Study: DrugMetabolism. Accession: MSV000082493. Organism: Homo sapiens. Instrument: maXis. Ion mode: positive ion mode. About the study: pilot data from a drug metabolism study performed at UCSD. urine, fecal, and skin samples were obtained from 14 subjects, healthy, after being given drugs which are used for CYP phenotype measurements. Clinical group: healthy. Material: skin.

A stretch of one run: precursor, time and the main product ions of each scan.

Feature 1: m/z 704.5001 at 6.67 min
365.138; 100
175.132; 21
366.142; 19
704.492; 17
701.568; 12
582.393; 11
409.263; 10
662.718; 9
702.500; 9
554.368; 9
583.391; 9
186.123; 8
291.157; 8
325.238; 8
157.116; 8
378.288; 8
118.097; 8
407.203; 8
698.894; 8
701.496; 8
115.078; 7
154.051; 7
175.107; 7
309.219; 7
649.402; 7
699.167; 7
267.847; 7
553.339; 7
284.238; 7
584.384; 7
99.076; 6
197.141; 6
232.113; 6
279.124; 6
176.157; 6
307.274; 6

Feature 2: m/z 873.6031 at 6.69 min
873.596; 100
871.111; 11
186.124; 8
157.128; 6
467.300; 6
871.562; 6
679.440; 5
871.640; 5
617.384; 5
871.688; 5
460.994; 5
554.384; 5
806.764; 4
869.661; 4
175.123; 4
546.625; 4
871.175; 4
355.063; 4
264.183; 3
842.536; 3
197.112; 3
447.291; 3
215.144; 3
563.379; 3
613.407; 3
133.097; 3
214.133; 3
273.191; 3
302.208; 3
359.740; 3
788.900; 3
215.168; 3
583.862; 3
489.109; 3
506.343; 3
511.255; 3

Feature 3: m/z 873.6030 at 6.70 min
873.603; 100
871.128; 11
871.617; 10
186.119; 4
235.161; 4
869.662; 4
870.612; 4
301.695; 4
871.667; 4
447.291; 4
853.599; 4
175.136; 3
232.116; 3
604.418; 3
822.890; 3
351.228; 3
870.102; 3
870.751; 3
870.820; 3
270.713; 3
454.306; 3
670.953; 3
809.198; 3
273.184; 2
516.991; 2
532.337; 2
449.289; 2
870.545; 2
117.087; 2
390.274; 2
439.262; 2
622.429; 2
865.668; 2
215.145; 2
871.729; 2

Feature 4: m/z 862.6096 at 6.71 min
215.145; 100
859.082; 88
273.185; 77
244.167; 65
186.123; 63
302.210; 59
175.132; 43
99.079; 40
331.228; 37
737.496; 36
563.372; 36
859.585; 35
858.563; 34
679.459; 34
447.292; 33
115.072; 33
233.174; 30
243.162; 28
621.421; 28
360.245; 27
157.119; 27
389.254; 27
858.657; 27
503.325; 27
505.348; 27
795.547; 26
101.094; 25
214.136; 24
860.087; 24
235.163; 23
117.086; 23
853.580; 22
793.520; 22
81.026; 20
159.138; 20
301.202; 19

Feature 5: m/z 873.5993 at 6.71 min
873.600; 100
871.620; 6
871.142; 4
621.415; 4
869.674; 4
115.073; 3
871.563; 3
679.459; 3
215.149; 3
563.375; 3
871.099; 3
612.508; 2
738.508; 2
101.090; 2
505.331; 2
331.213; 2
186.124; 2
870.669; 2
244.163; 2
870.628; 2
851.321; 2
800.833; 2
427.299; 2
729.342; 2
770.513; 2
447.295; 2
344.224; 1
408.262; 1
175.136; 1
564.408; 1
273.184; 1
458.696; 1
862.541; 1
156.095; 1
853.256; 1
869.099; 1

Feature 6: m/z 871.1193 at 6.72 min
621.427; 100
101.093; 64
117.089; 54
447.281; 48
563.382; 48
506.344; 47
679.462; 45
400.957; 40
699.468; 40
299.732; 39
447.315; 38
734.937; 38
795.547; 38
81.019; 36
87.041; 35
177.119; 32
868.628; 31
869.605; 31
553.368; 30
273.184; 29
353.124; 29
572.903; 29
738.472; 29
206.141; 28
214.134; 27
539.095; 27
851.585; 27
239.098; 26
706.391; 26
855.590; 26

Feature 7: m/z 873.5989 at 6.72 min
873.600; 100
871.626; 9
871.116; 9
795.550; 3
157.101; 3
621.421; 2
215.143; 2
365.140; 2
159.140; 2
563.379; 2
175.129; 2
185.110; 2
870.123; 2
505.331; 2
447.278; 1
561.363; 1
679.457; 1
445.280; 1
99.042; 1
157.126; 1
235.160; 1
871.283; 1
101.089; 1
206.137; 1
708.482; 1
853.583; 1
737.507; 1
133.081; 1
174.139; 1
177.120; 1
461.319; 1
476.835; 1
560.843; 1
302.210; 1
355.074; 1
868.940; 1

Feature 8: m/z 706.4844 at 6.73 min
706.485; 100
365.137; 42
175.130; 19
117.088; 17
366.139; 11
704.499; 8
267.176; 8
409.264; 7
349.264; 7
247.827; 6
157.124; 6
233.175; 5
380.740; 5
409.763; 5
496.348; 5
438.297; 5
273.187; 5
215.151; 5
325.220; 5
108.081; 4
505.327; 4
175.156; 4
367.136; 4
419.326; 4
621.432; 4
195.150; 4
291.222; 4
505.374; 4
283.267; 4
512.991; 4
679.501; 3
137.106; 3
227.810; 3
302.207; 3
325.891; 3
364.252; 3

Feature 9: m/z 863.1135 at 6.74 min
186.122; 100
215.146; 89
175.133; 87
117.088; 80
331.230; 79
273.186; 76
447.295; 74
244.165; 69
233.174; 67
795.547; 57
621.421; 54
302.209; 49
360.252; 47
859.091; 43
679.456; 42
101.092; 42
505.337; 38
563.374; 34
99.077; 30
157.122; 29
389.254; 27
157.101; 26
331.731; 25
622.418; 25
738.515; 25
270.708; 24
680.462; 23
302.707; 23
115.073; 23
506.343; 22
81.027; 22
737.513; 21
796.550; 21
863.110; 21
859.580; 20
206.142; 20

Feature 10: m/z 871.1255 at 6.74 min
871.118; 100
737.487; 54
215.145; 51
853.590; 41
302.205; 40
679.470; 39
117.089; 38
389.258; 33
563.377; 29
273.188; 28
447.289; 25
444.838; 23
747.510; 22
198.129; 21
206.142; 21
412.370; 21
157.119; 20
341.237; 20
215.181; 20
621.428; 19
157.104; 18
173.111; 18
555.424; 18
795.553; 18
862.600; 18
235.160; 17
797.536; 17
864.618; 17
867.638; 17
99.076; 17
233.174; 17
313.207; 17

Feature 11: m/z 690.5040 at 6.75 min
117.088; 100
108.082; 85
166.125; 76
175.134; 69
137.105; 54
215.142; 48
505.339; 42
157.121; 40
447.293; 38
115.070; 37
233.175; 34
621.423; 34
273.193; 32
389.255; 32
506.337; 31
186.125; 31
81.025; 29
291.217; 27
563.373; 27
254.184; 24
101.091; 23
87.040; 23
185.118; 23
99.076; 21
206.139; 20
244.169; 18
195.145; 17
157.101; 17
371.236; 17
204.152; 15
331.214; 15
118.095; 15
455.308; 14
279.203; 13
264.185; 13
425.323; 13

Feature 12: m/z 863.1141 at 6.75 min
244.166; 100
215.144; 99
273.188; 90
447.299; 68
186.122; 65
360.250; 64
302.211; 57
117.088; 57
233.173; 53
621.420; 51
175.131; 47
563.380; 45
99.076; 44
679.457; 44
101.093; 42
737.499; 42
505.335; 36
331.232; 33
302.712; 32
159.139; 32
115.071; 29
389.249; 28
157.119; 28
859.082; 27
859.590; 27
795.539; 24
487.336; 22
860.079; 21
293.204; 20
738.505; 20
264.177; 19
349.254; 17
81.026; 16
592.420; 16
157.099; 15
235.163; 15

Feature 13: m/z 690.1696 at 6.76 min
186.124; 100
166.127; 83
117.087; 78
137.105; 73
233.174; 73
108.081; 58
195.801; 54
447.293; 50
195.146; 50
175.130; 48
563.381; 44
621.410; 42
291.211; 36
215.150; 34
389.249; 34
679.464; 34
331.225; 32
157.122; 29
99.074; 29
115.073; 27
302.713; 25
505.331; 23
317.900; 22
427.796; 22
224.167; 22
101.093; 20
259.848; 20
367.268; 20
293.207; 19
262.197; 19
235.162; 18
244.163; 18
204.154; 18
619.423; 18
302.207; 17
681.449; 16

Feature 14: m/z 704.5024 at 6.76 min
365.135; 100
117.089; 19
137.105; 17
380.248; 16
325.890; 13
325.220; 12
701.522; 12
290.158; 11
363.906; 11
409.273; 10
233.174; 10
186.123; 9
480.304; 9
157.126; 9
290.848; 9
296.165; 9
358.199; 9
505.342; 9
638.906; 9
154.055; 8
286.866; 8
679.479; 8
115.077; 8
621.448; 8
262.123; 8
307.103; 8
331.238; 8
344.914; 8
193.017; 8
87.040; 7
267.839; 7
291.172; 7
564.377; 7
574.371; 7

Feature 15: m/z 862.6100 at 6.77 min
273.186; 100
302.205; 87
244.165; 64
175.133; 57
186.123; 53
447.299; 48
331.229; 47
621.417; 45
99.075; 44
117.088; 44
215.146; 44
360.251; 43
679.450; 42
563.377; 39
157.120; 38
505.336; 36
233.172; 35
737.503; 35
858.578; 35
115.071; 35
859.068; 30
157.103; 29
389.251; 28
81.027; 27
159.135; 26
853.582; 26
360.758; 21
206.141; 21
264.179; 21
680.476; 21
859.578; 19
858.687; 19
506.336; 18
448.306; 18
738.501; 18
564.380; 16

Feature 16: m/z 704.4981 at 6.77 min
365.136; 100
233.173; 46
117.091; 26
267.180; 24
108.082; 23
701.502; 20
679.470; 19
137.103; 18
702.549; 17
366.133; 16
175.131; 16
386.265; 15
176.131; 14
699.123; 13
261.131; 13
186.119; 12
328.173; 11
99.082; 11
447.291; 11
415.253; 10
564.388; 10
265.182; 10
578.464; 10
319.675; 9
228.824; 9
361.916; 9
395.945; 9
583.396; 9
115.108; 9
215.138; 9
248.987; 9
491.315; 9
623.505; 9

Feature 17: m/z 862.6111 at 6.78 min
273.186; 100
244.164; 93
117.088; 85
175.130; 82
302.209; 82
215.145; 76
331.233; 71
186.124; 67
447.297; 53
233.176; 52
679.462; 46
505.342; 42
737.505; 35
621.420; 35
264.184; 35
389.260; 33
795.540; 33
360.252; 32
101.092; 31
159.136; 30
563.380; 30
291.218; 30
99.074; 29
293.204; 26
302.715; 21
859.087; 21
206.138; 21
115.073; 20
87.039; 20
561.366; 19
564.383; 19
677.446; 17
274.192; 17
360.758; 17
448.294; 16
853.588; 16

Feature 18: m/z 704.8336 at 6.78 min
365.137; 100
233.176; 29
175.133; 25
157.121; 16
117.085; 15
108.080; 13
366.146; 13
563.380; 13
99.077; 13
496.330; 13
409.271; 13
283.271; 11
505.337; 10
137.110; 10
215.147; 10
247.831; 10
441.307; 9
176.132; 9
232.114; 9
438.311; 9
342.210; 8
621.426; 7
704.832; 7
685.230; 7
291.156; 7
375.928; 7
380.250; 7
371.238; 6
155.072; 6
186.121; 6
429.279; 6
409.782; 6
213.112; 6
325.210; 6
389.248; 6
496.948; 6

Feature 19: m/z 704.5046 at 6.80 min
365.137; 100
137.103; 28
175.133; 28
117.088; 22
213.118; 22
233.179; 19
157.121; 19
291.219; 17
380.752; 15
415.238; 15
115.075; 14
99.076; 13
283.256; 13
267.847; 13
467.307; 13
447.270; 12
438.294; 11
244.165; 10
302.210; 10
409.269; 10
437.287; 10
525.349; 10
367.262; 9
188.777; 9
215.147; 9
380.247; 9
322.706; 9
506.341; 9
496.332; 9
247.830; 9
505.323; 9
541.403; 8
583.371; 8
409.774; 8
146.108; 7
290.144; 7

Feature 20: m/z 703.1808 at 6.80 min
175.131; 100
117.088; 91
365.136; 75
233.173; 72
447.295; 71
99.076; 67
186.125; 61
248.164; 57
505.334; 52
389.257; 43
305.876; 42
337.114; 41
409.769; 40
438.290; 38
244.163; 38
366.139; 38
409.265; 38
564.389; 38
286.866; 37
195.151; 36
267.844; 33
554.403; 32
563.371; 31
289.209; 31
604.404; 31
101.091; 29
380.245; 29
677.451; 29
173.117; 29
496.837; 29
448.292; 28
467.820; 28
157.120; 27
328.175; 27
268.174; 27
291.217; 26

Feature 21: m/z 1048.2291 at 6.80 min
1048.229; 100
1045.252; 18
1046.247; 12
1045.753; 11
1046.725; 7
505.341; 5
680.456; 5
407.297; 5
995.788; 4
854.591; 4
195.136; 3
1038.832; 3
206.144; 3
1045.868; 3
994.519; 3
1046.321; 3
187.125; 3
237.114; 3
477.843; 3
621.420; 3
646.868; 3
719.489; 3
319.681; 3
1044.806; 3
356.077; 3
679.443; 3
703.049; 3
737.500; 3
820.254; 3
472.387; 2
483.351; 2
922.787; 2
181.124; 2
186.999; 2
351.748; 2
974.511; 2

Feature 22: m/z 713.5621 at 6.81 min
175.129; 100
710.796; 72
117.087; 56
244.166; 51
195.146; 48
137.106; 47
157.116; 40
427.299; 38
447.290; 36
622.432; 36
99.076; 31
483.372; 29
563.393; 29
215.174; 28
221.119; 28
711.555; 27
245.174; 25
305.882; 25
411.293; 24
564.375; 24
226.074; 23
390.276; 23
710.484; 23
206.138; 21
81.026; 21
151.079; 21
298.878; 21
561.369; 21
87.043; 20
186.123; 20
233.174; 20
711.815; 20
166.126; 20
215.147; 20
349.266; 20
367.145; 20

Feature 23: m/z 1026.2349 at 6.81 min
175.133; 100
291.215; 76
233.176; 47
137.104; 47
195.150; 39
320.235; 32
117.086; 27
157.121; 23
204.157; 23
108.080; 19
224.172; 19
166.121; 17
465.340; 16
378.274; 15
523.387; 15
115.073; 14
271.196; 13
216.164; 11
349.267; 11
262.203; 10
407.296; 10
552.907; 10
81.067; 10
282.207; 10
649.977; 9
301.228; 9
541.386; 9
708.433; 9
358.266; 9
387.284; 9
158.120; 8
289.188; 8
889.555; 8
99.075; 8
349.758; 8
483.362; 8

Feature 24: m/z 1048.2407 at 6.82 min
1048.229; 100
1045.752; 12
1045.237; 9
737.513; 7
302.211; 6
1046.687; 6
563.371; 6
795.531; 5
1046.239; 4
853.582; 4
796.544; 4
738.492; 4
679.457; 4
157.123; 4
621.413; 3
166.128; 3
192.999; 3
215.158; 3
339.205; 3
1042.661; 3
476.847; 3
99.080; 3
418.785; 3
261.134; 2
505.335; 2
1044.755; 2
360.248; 2
844.782; 2
356.079; 2
670.482; 2
1040.785; 2
1045.905; 2
87.039; 2
331.249; 2
355.084; 2
429.068; 2

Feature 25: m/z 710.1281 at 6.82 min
706.481; 100
706.820; 95
365.138; 50
706.152; 37
707.148; 33
707.488; 19
175.131; 8
366.141; 7
389.238; 6
707.540; 6
233.176; 5
366.114; 5
117.089; 5
108.083; 5
706.717; 4
706.597; 4
707.056; 4
118.093; 4
115.068; 4
706.916; 4
101.090; 4
705.922; 4
195.146; 3
707.660; 3
235.186; 3
227.194; 3
541.405; 3
661.300; 3
81.026; 3
517.279; 3
707.812; 3
693.488; 3
708.588; 3
563.372; 3
648.115; 3
371.239; 3

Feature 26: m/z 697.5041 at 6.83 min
186.121; 100
438.288; 87
467.310; 79
409.265; 73
496.328; 65
117.088; 61
554.368; 45
495.330; 43
247.827; 42
351.225; 41
305.871; 39
621.410; 38
447.297; 35
679.462; 34
496.836; 33
215.143; 31
99.078; 31
525.352; 31
429.284; 29
248.163; 29
467.812; 29
273.178; 29
409.772; 27
380.245; 26
438.785; 26
677.445; 26
389.250; 25
466.303; 25
497.330; 25
233.188; 24
661.443; 24
437.283; 23
267.177; 23
398.268; 23
371.239; 23
286.857; 22

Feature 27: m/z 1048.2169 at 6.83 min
1048.227; 100
1045.748; 15
1046.250; 12
1045.236; 5
795.544; 4
261.137; 4
99.082; 4
621.427; 4
207.144; 3
853.589; 3
1037.294; 3
157.092; 3
593.381; 3
1027.709; 3
207.023; 3
186.122; 3
317.053; 2
771.460; 2
360.249; 2
1040.269; 2
101.088; 2
233.175; 2
381.270; 2
1026.669; 2
705.236; 2
1024.256; 2
351.233; 2
383.272; 2
491.178; 2
582.394; 2
1043.240; 2
175.133; 2
807.194; 2
855.582; 2
592.912; 2
911.627; 2

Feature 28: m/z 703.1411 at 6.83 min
467.307; 100
175.131; 77
233.176; 76
438.289; 65
525.346; 62
99.078; 59
438.789; 59
679.458; 58
365.135; 57
496.331; 55
701.492; 53
117.088; 51
467.808; 50
157.116; 49
283.263; 47
157.101; 47
563.377; 47
447.294; 46
409.772; 39
699.508; 35
389.254; 35
306.202; 34
505.336; 34
267.849; 33
699.539; 33
700.553; 33
247.827; 31
554.877; 30
291.228; 30
302.713; 30
81.029; 28
115.074; 27
244.168; 27
409.277; 27
497.320; 27
215.143; 26

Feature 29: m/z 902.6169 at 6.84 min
902.624; 100
900.662; 31
186.123; 16
898.626; 13
157.121; 12
325.190; 12
677.440; 12
265.185; 12
215.017; 11
273.237; 10
175.130; 9
599.302; 9
710.123; 9
900.103; 9
314.107; 9
229.091; 8
377.129; 8
716.461; 8
853.607; 8
899.168; 8
302.195; 8
415.799; 8
670.742; 8
894.836; 8
190.088; 8
220.025; 8
576.523; 8
899.129; 8
159.133; 7
204.926; 7
218.141; 7
600.290; 7
800.001; 7
812.572; 7
901.010; 7
183.103; 7

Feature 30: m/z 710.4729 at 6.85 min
706.819; 100
707.151; 75
365.136; 58
706.482; 46
707.485; 37
175.133; 17
366.141; 16
707.815; 11
505.322; 11
115.072; 10
679.455; 10
273.190; 7
710.473; 7
706.166; 7
227.199; 6
563.377; 6
195.149; 6
706.393; 6
203.141; 5
706.611; 4
279.198; 4
395.273; 4
708.601; 4
549.307; 4
153.051; 4
563.422; 4
366.107; 4
375.928; 4
393.347; 4
707.589; 4
137.104; 4
125.053; 4
232.112; 4
233.180; 4
279.850; 4
290.148; 4
